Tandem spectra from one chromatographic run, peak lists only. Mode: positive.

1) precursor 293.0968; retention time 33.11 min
56.962 / 6
58.992 / 12
82.959 / 8
97.091 / 7
100.990 / 77
109.020 / 10
121.056 / 6
122.996 / 100
149.028 / 31
193.052 / 11
197.142 / 19
209.062 / 8
237.134 / 7
275.060 / 6

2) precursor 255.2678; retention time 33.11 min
54.999 / 37
56.957 / 100
69.003 / 64
81.034 / 23
83.061 / 50
85.057 / 31
95.112 / 40
97.024 / 45
114.113 / 26
142.062 / 45
143.056 / 27
161.020 / 23
195.136 / 44
199.074 / 55

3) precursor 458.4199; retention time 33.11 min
56.908 / 7
71.083 / 10
74.025 / 12
88.058 / 17
109.102 / 17
127.034 / 100
134.912 / 9
153.125 / 20
181.143 / 33
185.117 / 10
199.150 / 30
202.997 / 45
308.256 / 79
315.267 / 13

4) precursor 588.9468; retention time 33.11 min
236.179 / 25
237.226 / 18
264.269 / 100
265.282 / 96
355.968 / 14
369.722 / 8
370.746 / 20
387.874 / 8
397.754 / 15
412.974 / 8
429.873 / 14
454.662 / 9
513.764 / 9
555.956 / 7

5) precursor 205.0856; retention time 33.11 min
42.935 / 16
56.980 / 21
98.986 / 16
122.011 / 46
124.010 / 26
132.850 / 26
136.115 / 26
148.919 / 32
149.981 / 100
160.125 / 35
164.065 / 51
178.105 / 48
188.185 / 52
189.236 / 16

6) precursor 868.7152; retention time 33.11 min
85.939 / 7
124.985 / 2
146.981 / 6
184.086 / 100
185.005 / 4
276.095 / 3
578.452 / 3
600.493 / 7
644.668 / 3
685.532 / 3
724.415 / 4
756.591 / 2
783.599 / 12
809.615 / 3

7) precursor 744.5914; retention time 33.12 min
125.035 / 1
146.880 / 2
184.119 / 100
185.078 / 13
471.882 / 1
540.913 / 3
541.295 / 1
580.580 / 1
599.539 / 2
604.575 / 10
621.603 / 8
622.894 / 3
727.453 / 1

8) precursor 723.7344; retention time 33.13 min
102.090 / 28
147.032 / 28
236.200 / 25
252.276 / 9
264.285 / 100
282.347 / 13
540.486 / 19
577.488 / 9
586.662 / 15
599.500 / 42
604.617 / 40
611.476 / 14
664.528 / 15
667.520 / 43

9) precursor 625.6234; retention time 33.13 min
236.150 / 21
237.189 / 37
238.297 / 9
253.309 / 9
264.194 / 35
265.248 / 100
266.221 / 69
267.212 / 30
283.277 / 16
284.319 / 12
299.986 / 10
339.334 / 10
589.670 / 20
607.618 / 38

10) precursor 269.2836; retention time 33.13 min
54.960 / 30
56.958 / 7
68.957 / 4
71.012 / 3
81.092 / 7
83.011 / 4
95.118 / 2
97.099 / 5
99.076 / 100
121.112 / 2
123.089 / 3
125.024 / 2
185.012 / 3
195.097 / 2

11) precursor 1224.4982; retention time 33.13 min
264.164 / 54
357.097 / 41
384.782 / 42
412.807 / 38
426.828 / 36
438.994 / 30
510.836 / 42
511.766 / 41
539.028 / 78
621.073 / 100
699.208 / 27
922.561 / 31
986.420 / 50
992.608 / 33

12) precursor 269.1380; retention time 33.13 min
56.936 / 94
71.028 / 41
81.003 / 28
88.079 / 31
99.094 / 100
100.057 / 61
109.046 / 22
110.126 / 16
110.990 / 13
158.094 / 25
168.214 / 22
171.165 / 14
200.178 / 20
218.002 / 13

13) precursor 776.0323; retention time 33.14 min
183.988 / 40
315.384 / 48
316.362 / 46
384.797 / 49
426.866 / 43
468.928 / 60
483.920 / 37
510.959 / 100
514.864 / 45
542.896 / 39
578.892 / 63
605.936 / 40
616.713 / 22
716.000 / 48

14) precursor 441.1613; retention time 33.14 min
69.026 / 7
98.932 / 100
111.066 / 7
152.999 / 6
159.018 / 18
181.103 / 6
247.149 / 6
315.114 / 9
352.081 / 37
356.687 / 12
357.139 / 9
370.813 / 12
381.335 / 25
385.160 / 10

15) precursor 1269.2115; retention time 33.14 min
644.314 / 5
644.680 / 41
645.175 / 5
645.657 / 90
646.266 / 6
646.723 / 100
647.683 / 27
895.286 / 1
1013.317 / 1

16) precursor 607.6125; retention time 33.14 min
236.189 / 9
237.285 / 19
254.146 / 9
264.221 / 32
265.236 / 88
266.321 / 59
267.313 / 22
283.143 / 11
284.174 / 12
439.233 / 26
495.370 / 100
551.429 / 28
589.463 / 9
607.606 / 51

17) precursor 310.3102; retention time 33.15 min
56.956 / 32
58.957 / 68
59.896 / 13
69.044 / 19
70.987 / 17
80.967 / 18
95.089 / 17
97.044 / 36
101.055 / 100
111.139 / 17
123.050 / 14
250.074 / 13
275.199 / 23
282.080 / 12

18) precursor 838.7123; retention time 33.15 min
86.011 / 10
124.880 / 2
146.936 / 4
184.131 / 100
185.029 / 4
186.044 / 2
264.207 / 6
292.264 / 3
615.687 / 2
654.641 / 11
655.586 / 81
658.609 / 2
778.668 / 4
779.700 / 61

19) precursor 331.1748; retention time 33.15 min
54.991 / 9
57.007 / 10
68.928 / 9
71.055 / 7
72.941 / 7
81.111 / 7
95.082 / 12
98.983 / 100
109.097 / 8
117.016 / 7
122.995 / 7
228.886 / 6
271.096 / 9
313.288 / 12

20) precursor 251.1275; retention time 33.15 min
56.978 / 13
58.984 / 100
95.102 / 8
98.957 / 21
104.993 / 3
119.989 / 7
148.972 / 23
153.060 / 6
163.089 / 3
175.101 / 4
191.133 / 4
195.092 / 4
215.088 / 3
233.106 / 9

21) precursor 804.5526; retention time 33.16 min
86.109 / 14
146.968 / 20
184.096 / 42
184.949 / 5
186.138 / 3
313.261 / 7
427.226 / 4
495.331 / 2
551.302 / 3
599.553 / 13
621.570 / 100
645.687 / 9
663.613 / 3
745.523 / 35

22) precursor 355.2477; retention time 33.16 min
56.983 / 23
72.995 / 63
91.084 / 65
95.007 / 7
97.120 / 5
147.012 / 6
149.041 / 7
151.183 / 5
165.039 / 8
249.143 / 24
267.233 / 20
268.964 / 20
277.218 / 6
284.969 / 100

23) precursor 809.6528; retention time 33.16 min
86.050 / 7
124.971 / 2
146.941 / 6
183.962 / 100
185.004 / 13
604.644 / 4
625.542 / 2
626.623 / 27
750.602 / 14
809.660 / 13

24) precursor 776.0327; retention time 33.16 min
183.969 / 100
358.977 / 28
387.018 / 24
402.695 / 26
428.720 / 51
485.866 / 27
511.754 / 45
512.749 / 58
513.108 / 63
516.697 / 21
544.928 / 54
580.864 / 62
654.536 / 27
718.048 / 36

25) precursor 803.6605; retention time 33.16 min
86.063 / 4
125.006 / 2
182.137 / 2
184.014 / 100
185.038 / 22
186.047 / 7
620.502 / 2
644.620 / 11

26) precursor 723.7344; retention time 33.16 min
97.101 / 13
102.095 / 47
146.922 / 32
184.172 / 15
264.292 / 100
265.238 / 63
282.306 / 13
361.305 / 39
364.227 / 14
541.613 / 24
600.559 / 28
605.680 / 62
668.370 / 16
668.697 / 30

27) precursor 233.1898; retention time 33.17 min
56.932 / 100
59.013 / 39
68.997 / 29
95.052 / 22
104.993 / 30
106.990 / 26
121.017 / 31
123.101 / 41
135.093 / 36
163.091 / 27
172.980 / 28
177.059 / 57
191.160 / 39
215.096 / 48

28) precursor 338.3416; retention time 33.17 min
57.014 / 100
57.924 / 26
68.940 / 58
70.984 / 34
83.052 / 57
87.981 / 36
97.105 / 46
109.117 / 29
135.004 / 28
149.095 / 26
210.107 / 44
213.185 / 49
227.148 / 78
283.981 / 53

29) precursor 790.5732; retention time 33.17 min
87.094 / 1
183.836 / 5
184.168 / 100
185.065 / 25
186.036 / 14
187.098 / 1
607.520 / 3
649.626 / 1
731.603 / 6

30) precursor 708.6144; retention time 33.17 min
71.039 / 23
81.030 / 19
83.020 / 26
95.040 / 33
184.028 / 77
411.299 / 100
411.689 / 48
437.260 / 20
439.328 / 21
465.277 / 26
491.515 / 65
519.464 / 83
547.498 / 24
708.604 / 82

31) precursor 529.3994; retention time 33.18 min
59.986 / 2
86.034 / 6
102.081 / 9
184.062 / 100
452.407 / 1
511.397 / 19
511.815 / 2

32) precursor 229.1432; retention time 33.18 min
55.028 / 20
56.941 / 12
69.021 / 32
83.021 / 11
88.029 / 11
100.059 / 100
105.051 / 9
108.070 / 13
109.034 / 8
114.072 / 17
115.002 / 14
123.100 / 7
150.940 / 9
183.062 / 6

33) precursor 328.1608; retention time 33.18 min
56.911 / 12
73.004 / 12
91.008 / 9
99.025 / 29
111.063 / 7
153.105 / 7
221.128 / 81
224.885 / 17
225.231 / 21
233.962 / 7
239.057 / 100
252.085 / 6
310.329 / 8
311.138 / 6

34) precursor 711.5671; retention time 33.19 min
95.046 / 2
264.233 / 4
272.176 / 3
285.328 / 2
425.295 / 4
487.260 / 2
528.633 / 3
570.571 / 100
571.356 / 3
599.488 / 35
601.980 / 3
638.183 / 3
655.419 / 12
655.764 / 5

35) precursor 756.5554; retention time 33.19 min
86.044 / 3
87.055 / 2
125.011 / 2
184.115 / 100
185.069 / 31
186.041 / 11
264.132 / 2
570.592 / 5
572.472 / 1
614.687 / 4
696.533 / 1

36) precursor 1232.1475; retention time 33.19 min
479.764 / 6
524.579 / 4
610.581 / 18
611.497 / 4
644.600 / 100
645.130 / 14
652.621 / 7
717.351 / 4
799.767 / 4
803.643 / 4
979.723 / 5
993.543 / 5
1087.953 / 5
1095.218 / 5

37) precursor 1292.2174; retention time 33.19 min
148.886 / 2
161.005 / 3
573.494 / 2
644.612 / 42
645.657 / 67
646.135 / 8
646.601 / 28
670.640 / 51
671.686 / 100
672.197 / 3
672.623 / 60
673.182 / 5
675.303 / 3
814.284 / 5

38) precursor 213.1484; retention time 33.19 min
54.933 / 41
57.026 / 86
69.029 / 100
81.028 / 43
82.911 / 35
97.047 / 20
99.034 / 53
106.931 / 20
110.985 / 24
121.145 / 21
123.066 / 19
141.080 / 32
143.013 / 30
156.980 / 36

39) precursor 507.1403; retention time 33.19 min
122.933 / 100
123.969 / 38
149.113 / 12
321.233 / 10
354.008 / 21
381.769 / 84
411.995 / 23
421.833 / 13
423.726 / 20
424.167 / 14
431.169 / 10
454.671 / 9
490.122 / 8
490.482 / 12

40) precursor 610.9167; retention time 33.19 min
73.022 / 14
221.151 / 10
238.922 / 14
240.007 / 19
284.915 / 8
285.917 / 11
299.146 / 17
300.013 / 10
355.090 / 51
355.984 / 100
384.740 / 18
414.984 / 9
510.831 / 9
514.808 / 18

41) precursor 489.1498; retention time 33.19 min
73.028 / 22
95.098 / 28
105.053 / 76
119.133 / 29
120.122 / 15
123.012 / 54
243.065 / 12
321.015 / 13
377.196 / 34
401.040 / 38
411.195 / 100
418.861 / 37
419.302 / 18
433.134 / 20

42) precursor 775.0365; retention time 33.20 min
184.055 / 16
314.350 / 58
315.325 / 100
383.829 / 13
425.860 / 16
467.860 / 24
509.962 / 41
513.935 / 29
541.987 / 17
577.905 / 18
605.045 / 17
615.668 / 21
633.633 / 20
714.950 / 20

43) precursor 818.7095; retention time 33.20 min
86.064 / 6
87.107 / 1
99.066 / 1
125.019 / 2
147.058 / 2
184.143 / 100
185.105 / 22
186.031 / 16
187.068 / 2
613.780 / 1
635.631 / 4
759.571 / 6
818.700 / 14

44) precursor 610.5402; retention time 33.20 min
149.014 / 15
239.208 / 21
285.010 / 32
299.056 / 20
311.107 / 16
313.262 / 59
337.313 / 36
339.232 / 25
355.099 / 100
400.890 / 16
468.848 / 13
557.603 / 16
575.561 / 66
592.629 / 56

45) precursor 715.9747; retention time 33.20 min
356.893 / 49
384.838 / 95
426.750 / 93
441.805 / 39
468.804 / 74
483.808 / 41
510.971 / 100
514.881 / 39
542.939 / 47
563.940 / 24
564.904 / 23
578.888 / 57
591.955 / 23
606.062 / 53

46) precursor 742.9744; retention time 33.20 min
184.067 / 100
384.030 / 9
411.669 / 30
426.737 / 28
453.782 / 23
468.666 / 9
495.675 / 45
509.973 / 8
510.737 / 27
511.123 / 19
524.935 / 9
537.953 / 43
619.702 / 27
620.066 / 19

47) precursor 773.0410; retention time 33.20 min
149.022 / 31
184.032 / 55
221.125 / 82
222.048 / 30
225.075 / 65
226.062 / 33
239.008 / 100
240.038 / 47
295.130 / 44
296.123 / 40
299.104 / 49
300.077 / 32
369.116 / 30
507.945 / 23

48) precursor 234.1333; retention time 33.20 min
45.001 / 27
55.026 / 14
57.033 / 13
70.983 / 10
83.032 / 10
101.057 / 20
111.062 / 58
129.082 / 16
155.063 / 90
173.023 / 100
199.131 / 16
206.071 / 8
216.114 / 7
217.030 / 78

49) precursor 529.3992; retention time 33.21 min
86.010 / 8
105.079 / 19
109.012 / 5
127.139 / 10
184.025 / 100
184.855 / 23
185.207 / 23
285.286 / 8
347.192 / 6
369.179 / 27
383.144 / 6
453.162 / 7
457.341 / 10
512.413 / 31

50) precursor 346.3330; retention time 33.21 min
70.089 / 18
72.056 / 16
80.970 / 41
83.044 / 28
95.016 / 35
99.019 / 100
102.019 / 36
107.017 / 19
121.010 / 44
135.069 / 32
144.978 / 18
246.042 / 22
254.087 / 17
300.129 / 15

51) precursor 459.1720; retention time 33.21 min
119.060 / 20
148.904 / 33
159.015 / 89
167.009 / 32
168.046 / 23
221.106 / 34
222.003 / 32
225.076 / 55
225.996 / 39
239.134 / 40
240.030 / 51
299.015 / 32
299.915 / 23
383.280 / 100

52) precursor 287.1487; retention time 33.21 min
54.916 / 26
56.913 / 21
69.027 / 45
81.094 / 19
99.045 / 100
110.996 / 54
124.942 / 30
146.901 / 18
161.099 / 18
163.067 / 18
203.127 / 18
227.101 / 20
269.048 / 29
271.015 / 19

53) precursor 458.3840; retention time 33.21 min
88.115 / 17
89.013 / 10
94.978 / 13
127.065 / 100
135.007 / 10
139.092 / 8
153.104 / 12
165.115 / 8
181.056 / 36
185.059 / 13
198.882 / 20
203.081 / 23
308.284 / 77
358.991 / 8

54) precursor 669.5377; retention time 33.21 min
73.959 / 2
82.975 / 1
109.031 / 1
385.378 / 2
445.088 / 1
501.374 / 14
501.900 / 1
556.736 / 1
557.486 / 100
613.154 / 3
613.543 / 36
614.177 / 1
614.751 / 1
651.509 / 1

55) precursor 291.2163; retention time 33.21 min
56.905 / 83
58.945 / 26
95.053 / 19
99.032 / 18
101.009 / 25
105.009 / 33
109.077 / 32
121.081 / 100
123.062 / 19
137.021 / 19
175.075 / 18
178.916 / 21
197.080 / 37
273.235 / 41

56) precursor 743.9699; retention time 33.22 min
183.953 / 67
356.749 / 12
412.389 / 13
412.847 / 37
427.713 / 27
468.750 / 11
469.659 / 24
470.322 / 11
483.726 / 11
496.924 / 47
511.896 / 73
525.865 / 13
538.937 / 100
620.955 / 61

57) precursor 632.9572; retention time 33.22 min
262.207 / 38
264.330 / 77
265.312 / 27
266.261 / 10
280.331 / 8
281.187 / 9
282.280 / 12
382.779 / 11
392.370 / 33
424.740 / 10
467.016 / 7
508.886 / 12
551.019 / 9
614.689 / 100

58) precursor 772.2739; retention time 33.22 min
146.917 / 35
184.014 / 26
314.252 / 57
315.295 / 100
425.853 / 20
467.838 / 22
509.921 / 38
513.846 / 17
570.652 / 25
578.046 / 17
592.624 / 60
605.130 / 17
715.120 / 18
716.524 / 39

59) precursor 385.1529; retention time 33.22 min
72.962 / 16
91.057 / 24
148.948 / 30
166.918 / 14
221.070 / 25
223.122 / 49
224.995 / 42
225.933 / 30
227.030 / 100
229.087 / 16
239.074 / 24
241.110 / 42
299.063 / 24
300.930 / 20

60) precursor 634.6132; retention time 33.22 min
250.052 / 8
252.243 / 24
262.249 / 10
264.226 / 100
282.263 / 13
356.819 / 7
384.729 / 17
398.789 / 7
426.720 / 13
441.855 / 9
468.832 / 23
483.873 / 7
553.027 / 17
616.751 / 50

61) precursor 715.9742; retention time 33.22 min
384.675 / 25
385.810 / 76
400.708 / 26
426.758 / 28
427.726 / 100
442.770 / 31
469.845 / 69
484.903 / 27
512.088 / 82
515.797 / 36
543.950 / 52
579.957 / 76
593.034 / 30
607.066 / 35

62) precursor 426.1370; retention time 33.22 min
56.952 / 6
71.022 / 7
100.962 / 15
184.140 / 5
210.159 / 4
228.946 / 48
271.019 / 33
276.754 / 5
349.077 / 15
355.866 / 100
369.996 / 4
373.697 / 4
383.812 / 26
408.355 / 6

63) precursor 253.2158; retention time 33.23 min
56.977 / 58
69.025 / 27
80.972 / 34
95.127 / 40
98.990 / 68
109.049 / 36
121.100 / 19
123.007 / 31
141.080 / 66
155.164 / 20
179.033 / 31
197.065 / 73
229.001 / 100
235.060 / 20

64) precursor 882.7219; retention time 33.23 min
87.031 / 1
98.865 / 1
104.100 / 3
125.054 / 3
184.120 / 100
185.046 / 20
186.081 / 6
306.026 / 12
426.210 / 1
502.419 / 1
603.443 / 2
605.311 / 1
613.384 / 1
882.728 / 16

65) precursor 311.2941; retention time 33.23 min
56.918 / 12
69.094 / 8
73.005 / 20
83.064 / 9
91.082 / 18
95.097 / 6
97.039 / 5
109.019 / 5
221.084 / 76
224.967 / 40
227.049 / 7
238.158 / 6
239.017 / 100
293.212 / 4

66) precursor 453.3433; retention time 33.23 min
67.050 / 5
95.028 / 10
97.126 / 3
123.112 / 3
136.983 / 3
141.117 / 3
149.026 / 3
208.998 / 4
210.214 / 6
226.121 / 6
381.223 / 3
383.932 / 3
435.298 / 31
453.339 / 100

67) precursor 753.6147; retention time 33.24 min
87.087 / 1
124.987 / 2
184.061 / 100
185.036 / 29
186.043 / 13
264.275 / 3
570.633 / 6
572.466 / 1
614.598 / 3

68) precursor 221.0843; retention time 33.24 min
56.991 / 7
72.964 / 15
75.032 / 8
81.049 / 3
91.001 / 18
93.006 / 11
107.129 / 4
109.000 / 5
121.038 / 9
123.121 / 4
148.950 / 100
177.068 / 4
180.994 / 5
209.034 / 7

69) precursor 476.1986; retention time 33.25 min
142.036 / 100
149.064 / 25
150.894 / 24
166.913 / 31
201.976 / 31
224.080 / 24
226.817 / 31
228.039 / 22
239.110 / 23
239.974 / 22
242.050 / 28
300.076 / 26
300.939 / 24
372.236 / 39

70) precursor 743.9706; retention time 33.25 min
184.086 / 100
185.058 / 6
413.671 / 6
454.759 / 5
455.772 / 6
470.874 / 7
497.742 / 18
512.800 / 10
527.059 / 5
538.865 / 7
539.975 / 29
579.910 / 7
621.696 / 13
622.030 / 12

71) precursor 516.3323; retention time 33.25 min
56.979 / 9
102.057 / 100
119.039 / 28
127.034 / 8
135.149 / 10
155.056 / 4
327.319 / 10
355.326 / 44
404.060 / 5
404.387 / 5
415.390 / 6
463.205 / 4
481.503 / 5
499.417 / 6

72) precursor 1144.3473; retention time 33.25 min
148.993 / 10
167.002 / 9
223.121 / 7
225.003 / 8
268.947 / 6
281.076 / 5
284.975 / 44
299.103 / 40
340.963 / 13
355.075 / 100
359.016 / 93
370.986 / 20
372.996 / 5
429.165 / 32

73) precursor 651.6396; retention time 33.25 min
252.280 / 14
262.251 / 39
263.310 / 87
264.240 / 100
265.278 / 56
266.141 / 17
281.232 / 15
282.158 / 13
383.716 / 15
467.896 / 22
509.960 / 14
524.916 / 18
552.002 / 42
633.654 / 63

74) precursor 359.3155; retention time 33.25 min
54.919 / 11
56.942 / 9
70.962 / 7
81.008 / 4
85.085 / 7
99.095 / 100
100.035 / 42
123.126 / 6
177.036 / 6
207.133 / 4
225.270 / 3
237.951 / 3
270.120 / 15
341.357 / 10

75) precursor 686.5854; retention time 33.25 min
83.088 / 9
95.072 / 11
115.061 / 7
184.037 / 13
356.069 / 8
357.112 / 10
358.874 / 7
413.366 / 14
431.106 / 9
523.440 / 21
537.523 / 10
570.431 / 10
571.569 / 100
668.735 / 15

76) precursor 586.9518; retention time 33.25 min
264.268 / 93
354.877 / 44
357.734 / 17
358.775 / 21
359.119 / 14
385.926 / 17
387.018 / 62
396.983 / 16
428.500 / 30
428.967 / 96
443.757 / 14
470.884 / 100
512.949 / 58
555.043 / 29

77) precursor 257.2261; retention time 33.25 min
54.962 / 40
56.960 / 100
68.976 / 60
70.998 / 59
81.082 / 39
83.077 / 29
94.988 / 31
107.991 / 51
133.036 / 32
142.127 / 35
154.968 / 30
173.108 / 31
200.995 / 34
211.180 / 41

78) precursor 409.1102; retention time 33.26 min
56.981 / 17
69.021 / 14
70.975 / 24
109.122 / 19
123.070 / 17
197.103 / 21
210.968 / 13
228.986 / 100
238.977 / 11
270.781 / 42
271.192 / 29
352.900 / 23
354.860 / 15
391.154 / 44

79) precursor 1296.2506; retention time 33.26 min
262.287 / 100
355.268 / 10
356.063 / 15
446.003 / 13
613.427 / 11
630.614 / 22
631.653 / 22
644.477 / 36
645.567 / 10
674.717 / 14
675.606 / 22
747.173 / 11
817.418 / 12
837.577 / 14

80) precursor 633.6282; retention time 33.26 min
95.041 / 3
252.292 / 11
262.273 / 10
264.316 / 100
265.277 / 74
266.184 / 8
281.277 / 3
282.287 / 17
283.198 / 14
392.291 / 4
393.415 / 4
467.836 / 3
509.989 / 4
615.701 / 27

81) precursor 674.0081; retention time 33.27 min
354.034 / 19
381.708 / 68
396.724 / 29
424.012 / 80
438.889 / 20
465.849 / 100
494.699 / 14
507.913 / 61
508.363 / 22
522.806 / 36
523.235 / 16
549.827 / 72
550.178 / 42
582.015 / 27

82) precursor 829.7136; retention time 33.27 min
86.097 / 5
125.102 / 2
146.949 / 3
184.010 / 100
185.027 / 13
625.487 / 2
647.542 / 12
771.513 / 5

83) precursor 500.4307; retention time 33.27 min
57.034 / 3
59.021 / 5
74.008 / 100
102.127 / 4
139.105 / 3
184.876 / 8
185.193 / 3
203.059 / 13
380.309 / 4
411.242 / 3
444.268 / 7
444.734 / 4
447.381 / 3
482.198 / 3

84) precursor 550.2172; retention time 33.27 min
221.108 / 9
222.101 / 7
223.060 / 9
238.980 / 10
240.064 / 13
241.078 / 9
356.777 / 38
372.048 / 7
384.779 / 100
426.832 / 58
468.799 / 29
469.233 / 11
497.402 / 13
510.911 / 14

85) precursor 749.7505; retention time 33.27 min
102.142 / 13
146.911 / 43
183.983 / 100
184.964 / 21
186.020 / 6
250.286 / 6
262.265 / 91
264.255 / 17
280.205 / 14
603.632 / 16
612.651 / 7
625.602 / 50
630.530 / 31
731.659 / 5

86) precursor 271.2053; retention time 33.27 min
54.934 / 43
57.034 / 65
69.081 / 28
71.022 / 29
88.088 / 47
99.106 / 27
109.052 / 39
130.037 / 33
142.101 / 100
147.014 / 40
201.093 / 26
211.267 / 34
229.243 / 27
253.078 / 29

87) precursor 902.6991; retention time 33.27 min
85.088 / 4
85.997 / 10
147.034 / 19
184.081 / 91
185.030 / 6
339.232 / 5
603.595 / 7
697.506 / 10
697.940 / 11
719.648 / 35
720.025 / 5
747.360 / 3
834.744 / 15
843.691 / 100

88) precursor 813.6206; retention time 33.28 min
125.017 / 2
184.117 / 100
185.061 / 5
252.259 / 2
264.326 / 20
265.279 / 12
282.340 / 2
283.317 / 1
615.737 / 3
617.691 / 1
633.732 / 5
795.764 / 3

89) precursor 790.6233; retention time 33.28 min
86.096 / 4
124.931 / 2
146.852 / 1
184.096 / 100
185.071 / 23
186.006 / 12
607.511 / 3
731.556 / 4

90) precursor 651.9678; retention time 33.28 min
262.229 / 22
263.193 / 53
264.269 / 100
265.270 / 64
383.658 / 15
425.939 / 37
440.694 / 12
467.818 / 52
482.757 / 12
510.018 / 59
525.009 / 36
552.026 / 86
583.755 / 11
633.711 / 55

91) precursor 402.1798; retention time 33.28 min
99.033 / 100
100.024 / 44
166.988 / 16
171.112 / 26
221.057 / 24
222.022 / 40
225.120 / 67
226.125 / 58
239.080 / 37
240.058 / 58
295.036 / 18
296.051 / 58
300.129 / 41
314.019 / 20

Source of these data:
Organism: Homo sapiens
MS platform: Orbitrap Eclipse
Study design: Lipidomics of NIST SRM 1950 reference plasma was used to test a capillary LC/nanoelectrospray method on an Orbitrap Tribrid instrument. MS/MS acquisition in the Orbitrap analyzer was compared with acquisition in the quadrupole linear ion trap (QLT), each in triplicate.
Method: MS/MS in quadrupole linear ion trap
Material: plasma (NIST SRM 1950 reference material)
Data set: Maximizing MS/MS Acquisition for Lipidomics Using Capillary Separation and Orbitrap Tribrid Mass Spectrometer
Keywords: lipidomics, nanoLC, tribrid instrument
MassIVE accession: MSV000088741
